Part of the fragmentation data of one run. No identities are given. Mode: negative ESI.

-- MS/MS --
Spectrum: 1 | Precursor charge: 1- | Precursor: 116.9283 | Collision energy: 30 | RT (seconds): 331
M/Z | I(rel)
:-: | :-:
99.926 | 2
116.928 | 100

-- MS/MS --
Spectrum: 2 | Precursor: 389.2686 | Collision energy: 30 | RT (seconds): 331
M/Z | I(rel)
:-: | :-:
345.279 | 1
389.268 | 100

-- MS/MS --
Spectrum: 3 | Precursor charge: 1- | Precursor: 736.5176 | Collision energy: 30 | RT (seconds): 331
M/Z | I(rel)
:-: | :-:
81.837 | 4
736.516 | 100

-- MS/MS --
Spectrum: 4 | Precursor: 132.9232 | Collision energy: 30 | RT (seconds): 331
M/Z | I(rel)
:-: | :-:
100.933 | 21
115.920 | 100
132.923 | 41

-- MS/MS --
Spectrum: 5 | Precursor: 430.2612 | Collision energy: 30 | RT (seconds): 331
M/Z | I(rel)
:-: | :-:
62.036 | 12
79.958 | 23
332.912 | 13
335.133 | 15
391.286 | 31
392.289 | 100
430.257 | 18

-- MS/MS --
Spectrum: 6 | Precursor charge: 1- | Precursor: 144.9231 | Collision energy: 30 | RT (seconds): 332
M/Z | I(rel)
:-: | :-:
100.933 | 100

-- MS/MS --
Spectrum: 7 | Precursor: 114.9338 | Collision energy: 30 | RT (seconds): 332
M/Z | I(rel)
:-: | :-:
71.014 | 1
97.931 | 1
99.926 | 4
114.934 | 100

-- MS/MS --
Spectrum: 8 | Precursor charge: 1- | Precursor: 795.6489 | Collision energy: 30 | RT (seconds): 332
M/Z | I(rel)
:-: | :-:
391.284 | 100
392.287 | 6

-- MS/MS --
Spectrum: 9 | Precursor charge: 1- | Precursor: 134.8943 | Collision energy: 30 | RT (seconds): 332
M/Z | I(rel)
:-: | :-:
134.866 | 2
134.894 | 100
134.922 | 1

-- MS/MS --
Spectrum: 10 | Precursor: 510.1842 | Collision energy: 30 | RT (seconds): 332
M/Z | I(rel)
:-: | :-:
96.960 | 6
116.928 | 5
140.012 | 6
281.248 | 10
282.251 | 4
474.207 | 100
475.207 | 5
510.183 | 16

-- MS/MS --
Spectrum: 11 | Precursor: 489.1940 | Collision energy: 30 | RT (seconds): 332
M/Z | I(rel)
:-: | :-:
98.939 | 3
100.934 | 5
114.934 | 3
116.929 | 8
283.110 | 7
427.199 | 3
443.210 | 3
445.210 | 6
445.335 | 7
471.188 | 38
471.289 | 2
489.200 | 100

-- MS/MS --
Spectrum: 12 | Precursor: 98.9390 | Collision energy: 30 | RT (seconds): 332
M/Z | I(rel)
:-: | :-:
55.019 | 1
98.939 | 100

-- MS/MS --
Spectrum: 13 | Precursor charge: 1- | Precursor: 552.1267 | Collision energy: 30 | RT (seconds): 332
M/Z | I(rel)
:-: | :-:
134.894 | 4
152.996 | 8
514.138 | 5
516.148 | 100

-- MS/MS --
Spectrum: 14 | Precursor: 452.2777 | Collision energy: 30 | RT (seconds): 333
M/Z | I(rel)
:-: | :-:
255.232 | 100

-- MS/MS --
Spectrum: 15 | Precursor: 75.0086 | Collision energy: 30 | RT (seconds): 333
M/Z | I(rel)
:-: | :-:
47.014 | 1
75.009 | 100

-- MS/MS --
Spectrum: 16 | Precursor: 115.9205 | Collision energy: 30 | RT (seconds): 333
M/Z | I(rel)
:-: | :-:
99.926 | 4
115.920 | 100

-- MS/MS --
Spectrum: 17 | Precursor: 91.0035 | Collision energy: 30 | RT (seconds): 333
M/Z | I(rel)
:-: | :-:
44.998 | 100

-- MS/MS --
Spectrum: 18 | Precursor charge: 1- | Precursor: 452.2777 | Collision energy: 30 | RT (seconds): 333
M/Z | I(rel)
:-: | :-:
120.960 | 7
255.232 | 66
256.236 | 100
407.279 | 80

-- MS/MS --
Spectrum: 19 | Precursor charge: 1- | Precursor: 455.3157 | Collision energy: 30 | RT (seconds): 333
M/Z | I(rel)
:-: | :-:
411.327 | 1
455.314 | 100

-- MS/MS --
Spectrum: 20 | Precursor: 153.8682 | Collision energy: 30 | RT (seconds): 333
M/Z | I(rel)
:-: | :-:
153.868 | 100

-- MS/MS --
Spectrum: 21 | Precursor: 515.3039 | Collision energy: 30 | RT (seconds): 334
M/Z | I(rel)
:-: | :-:
100.933 | 5
116.928 | 26
180.971 | 2
222.981 | 2
225.944 | 1
375.174 | 2
393.184 | 5
417.183 | 2
431.163 | 2
435.194 | 4
515.302 | 100

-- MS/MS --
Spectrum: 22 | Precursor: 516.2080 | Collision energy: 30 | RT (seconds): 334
M/Z | I(rel)
:-: | :-:
100.933 | 18
101.933 | 7
116.928 | 100
117.928 | 36
157.062 | 4
180.971 | 6
222.981 | 5
223.983 | 5
376.175 | 8
393.185 | 6
394.187 | 16
418.184 | 10
432.165 | 10
436.196 | 19

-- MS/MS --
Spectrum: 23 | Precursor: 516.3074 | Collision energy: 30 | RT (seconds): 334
M/Z | I(rel)
:-: | :-:
100.933 | 3
101.933 | 2
116.928 | 18
117.928 | 8
180.971 | 1
222.981 | 1
223.982 | 1
375.179 | 1
376.177 | 1
394.186 | 4
408.203 | 1
418.186 | 2
432.165 | 2
436.197 | 5
516.306 | 100

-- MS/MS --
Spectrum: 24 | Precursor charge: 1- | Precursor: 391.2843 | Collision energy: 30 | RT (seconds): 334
M/Z | I(rel)
:-: | :-:
255.233 | 4
391.284 | 100

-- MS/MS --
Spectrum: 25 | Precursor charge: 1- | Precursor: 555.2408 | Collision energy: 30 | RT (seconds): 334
M/Z | I(rel)
:-: | :-:
100.933 | 100
116.928 | 32
463.193 | 4
478.209 | 9
496.218 | 9
509.205 | 6
537.230 | 19
540.219 | 33

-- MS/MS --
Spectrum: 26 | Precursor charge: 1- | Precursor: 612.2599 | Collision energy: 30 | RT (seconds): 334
M/Z | I(rel)
:-: | :-:
116.928 | 100

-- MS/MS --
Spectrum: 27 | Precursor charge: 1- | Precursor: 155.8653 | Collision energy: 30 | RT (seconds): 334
M/Z | I(rel)
:-: | :-:
41.051 | 1
155.865 | 100

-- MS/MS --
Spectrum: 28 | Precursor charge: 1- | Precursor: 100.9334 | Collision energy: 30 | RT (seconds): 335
M/Z | I(rel)
:-: | :-:
99.926 | 1
100.933 | 100

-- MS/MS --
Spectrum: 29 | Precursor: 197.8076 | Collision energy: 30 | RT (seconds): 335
M/Z | I(rel)
:-: | :-:
160.842 | 25
162.839 | 63
197.808 | 100

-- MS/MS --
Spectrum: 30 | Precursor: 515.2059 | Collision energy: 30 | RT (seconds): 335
M/Z | I(rel)
:-: | :-:
100.933 | 25
116.928 | 100
222.980 | 7
393.184 | 21
417.184 | 11
431.164 | 9
435.195 | 21

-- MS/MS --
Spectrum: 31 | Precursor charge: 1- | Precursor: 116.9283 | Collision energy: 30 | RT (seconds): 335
M/Z | I(rel)
:-: | :-:
99.926 | 2
116.928 | 100

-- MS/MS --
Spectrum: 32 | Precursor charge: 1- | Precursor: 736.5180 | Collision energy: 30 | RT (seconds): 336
M/Z | I(rel)
:-: | :-:
81.837 | 4
736.517 | 100

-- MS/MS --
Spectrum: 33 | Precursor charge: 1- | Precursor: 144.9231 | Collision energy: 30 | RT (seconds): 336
M/Z | I(rel)
:-: | :-:
100.933 | 100

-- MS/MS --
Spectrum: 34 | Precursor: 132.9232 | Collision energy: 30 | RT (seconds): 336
M/Z | I(rel)
:-: | :-:
100.933 | 24
115.920 | 100
132.923 | 41

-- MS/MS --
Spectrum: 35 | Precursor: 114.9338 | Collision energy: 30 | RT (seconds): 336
M/Z | I(rel)
:-: | :-:
41.998 | 1
71.050 | 1
97.931 | 2
99.926 | 4
114.934 | 100

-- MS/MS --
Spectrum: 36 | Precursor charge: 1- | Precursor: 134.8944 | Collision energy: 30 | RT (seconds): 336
M/Z | I(rel)
:-: | :-:
134.866 | 2
134.894 | 100
134.915 | 1
134.921 | 1

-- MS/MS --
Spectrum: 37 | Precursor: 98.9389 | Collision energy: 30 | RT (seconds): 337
M/Z | I(rel)
:-: | :-:
55.019 | 1
98.939 | 100

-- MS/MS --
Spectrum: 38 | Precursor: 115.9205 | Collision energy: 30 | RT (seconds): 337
M/Z | I(rel)
:-: | :-:
99.926 | 4
115.920 | 100

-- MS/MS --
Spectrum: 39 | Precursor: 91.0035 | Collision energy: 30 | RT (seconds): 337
M/Z | I(rel)
:-: | :-:
44.998 | 100

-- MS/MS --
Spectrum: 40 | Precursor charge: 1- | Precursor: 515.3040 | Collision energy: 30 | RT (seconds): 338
M/Z | I(rel)
:-: | :-:
116.928 | 1
447.311 | 1
469.297 | 1
515.302 | 100

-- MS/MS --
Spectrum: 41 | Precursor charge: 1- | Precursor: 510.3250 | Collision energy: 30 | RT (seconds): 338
M/Z | I(rel)
:-: | :-:
78.959 | 20
80.965 | 29
96.960 | 100
100.933 | 28
140.012 | 48
152.996 | 27
185.203 | 12
224.907 | 14
248.275 | 12
255.231 | 85
281.247 | 30
282.251 | 75
283.266 | 31
336.392 | 14
391.284 | 20
392.288 | 52
423.291 | 19
450.299 | 49
452.274 | 39
474.204 | 27
482.853 | 14

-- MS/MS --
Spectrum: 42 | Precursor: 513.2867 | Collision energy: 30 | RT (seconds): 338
M/Z | I(rel)
:-: | :-:
57.033 | 4
80.965 | 3
96.960 | 4
100.933 | 2
116.929 | 2
351.393 | 1
405.270 | 1
452.313 | 1
453.308 | 1
467.278 | 2
513.287 | 100

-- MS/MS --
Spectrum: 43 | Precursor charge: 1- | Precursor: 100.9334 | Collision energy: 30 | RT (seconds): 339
M/Z | I(rel)
:-: | :-:
99.926 | 1
100.933 | 100

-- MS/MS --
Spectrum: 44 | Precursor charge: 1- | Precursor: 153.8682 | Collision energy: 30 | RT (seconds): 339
M/Z | I(rel)
:-: | :-:
153.868 | 100
153.901 | 1

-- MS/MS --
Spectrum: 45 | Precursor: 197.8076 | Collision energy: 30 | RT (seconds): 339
M/Z | I(rel)
:-: | :-:
160.842 | 24
162.839 | 57
197.808 | 100

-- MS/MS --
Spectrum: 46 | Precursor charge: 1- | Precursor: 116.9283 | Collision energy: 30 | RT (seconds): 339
M/Z | I(rel)
:-: | :-:
73.029 | 1
99.926 | 1
116.928 | 100

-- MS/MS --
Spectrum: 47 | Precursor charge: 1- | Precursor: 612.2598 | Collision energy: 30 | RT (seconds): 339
M/Z | I(rel)
:-: | :-:
116.928 | 100

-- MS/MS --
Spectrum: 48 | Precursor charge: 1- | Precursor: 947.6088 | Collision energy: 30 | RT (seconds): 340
M/Z | I(rel)
:-: | :-:
196.038 | 9
255.232 | 100
452.277 | 69

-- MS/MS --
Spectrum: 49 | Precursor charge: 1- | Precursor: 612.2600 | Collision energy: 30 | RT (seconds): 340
M/Z | I(rel)
:-: | :-:
116.928 | 100
117.928 | 30

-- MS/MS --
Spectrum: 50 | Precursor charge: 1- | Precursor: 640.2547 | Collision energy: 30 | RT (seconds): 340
M/Z | I(rel)
:-: | :-:
100.933 | 100
144.923 | 61
536.243 | 10

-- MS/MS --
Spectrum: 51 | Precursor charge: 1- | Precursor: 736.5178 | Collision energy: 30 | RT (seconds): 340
M/Z | I(rel)
:-: | :-:
81.837 | 4
736.517 | 100

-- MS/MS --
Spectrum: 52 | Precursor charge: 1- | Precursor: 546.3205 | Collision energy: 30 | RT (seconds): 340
M/Z | I(rel)
:-: | :-:
131.046 | 7
156.077 | 6
200.067 | 12
312.253 | 5
363.264 | 15
394.306 | 5
438.296 | 100
439.299 | 5

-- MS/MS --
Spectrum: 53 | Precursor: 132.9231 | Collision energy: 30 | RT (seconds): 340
M/Z | I(rel)
:-: | :-:
100.933 | 23
115.920 | 100
132.923 | 41

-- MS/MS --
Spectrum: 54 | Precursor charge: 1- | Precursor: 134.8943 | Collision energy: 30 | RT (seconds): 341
M/Z | I(rel)
:-: | :-:
117.918 | 1
134.894 | 100

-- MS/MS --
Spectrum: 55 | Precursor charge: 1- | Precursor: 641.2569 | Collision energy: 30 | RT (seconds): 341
M/Z | I(rel)
:-: | :-:
100.933 | 100
101.934 | 31
144.923 | 55
145.923 | 19
537.246 | 7

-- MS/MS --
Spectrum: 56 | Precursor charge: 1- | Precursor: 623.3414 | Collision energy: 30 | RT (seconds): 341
M/Z | I(rel)
:-: | :-:
128.010 | 100

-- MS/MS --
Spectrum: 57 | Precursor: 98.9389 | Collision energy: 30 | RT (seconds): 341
M/Z | I(rel)
:-: | :-:
55.019 | 1
78.935 | 1
98.939 | 100

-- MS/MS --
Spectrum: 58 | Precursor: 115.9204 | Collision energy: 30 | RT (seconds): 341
M/Z | I(rel)
:-: | :-:
99.926 | 3
115.920 | 100

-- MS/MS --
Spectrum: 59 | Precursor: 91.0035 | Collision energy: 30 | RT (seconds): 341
M/Z | I(rel)
:-: | :-:
44.998 | 100

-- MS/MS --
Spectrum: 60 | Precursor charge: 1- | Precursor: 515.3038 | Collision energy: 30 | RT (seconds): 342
M/Z | I(rel)
:-: | :-:
515.101 | 1
515.302 | 100
515.463 | 1
515.506 | 1

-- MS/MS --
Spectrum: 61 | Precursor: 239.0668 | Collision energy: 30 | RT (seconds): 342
M/Z | I(rel)
:-: | :-:
149.902 | 1
154.064 | 1
195.138 | 4
223.028 | 4
239.067 | 100

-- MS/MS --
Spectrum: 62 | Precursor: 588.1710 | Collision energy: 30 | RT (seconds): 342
M/Z | I(rel)
:-: | :-:
99.925 | 75
100.933 | 15
116.911 | 7
116.928 | 24
132.905 | 100
168.942 | 10
183.971 | 10
184.978 | 11
197.950 | 14
198.940 | 14
199.949 | 9
210.957 | 50
211.965 | 16
212.931 | 9
227.940 | 13
242.930 | 9
336.222 | 8
341.974 | 8
350.236 | 28
425.144 | 9
426.149 | 14
552.221 | 17

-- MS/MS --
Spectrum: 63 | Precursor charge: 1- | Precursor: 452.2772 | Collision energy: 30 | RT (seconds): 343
M/Z | I(rel)
:-: | :-:
120.960 | 8
196.038 | 7
255.232 | 31
256.236 | 50
407.279 | 100

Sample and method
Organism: Mus musculus
Instrument: Thermo Orbitrap Exploris 120
Preparation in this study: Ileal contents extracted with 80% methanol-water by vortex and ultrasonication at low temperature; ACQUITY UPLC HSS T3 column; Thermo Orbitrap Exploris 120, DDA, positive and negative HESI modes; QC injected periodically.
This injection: time: 8 weeks; material: ileal contents; treatment: sodium fluoride (gavage); dose: 12 mg/kg; extract: 80% methanol-water; strain: C57BL/6J
Dataset: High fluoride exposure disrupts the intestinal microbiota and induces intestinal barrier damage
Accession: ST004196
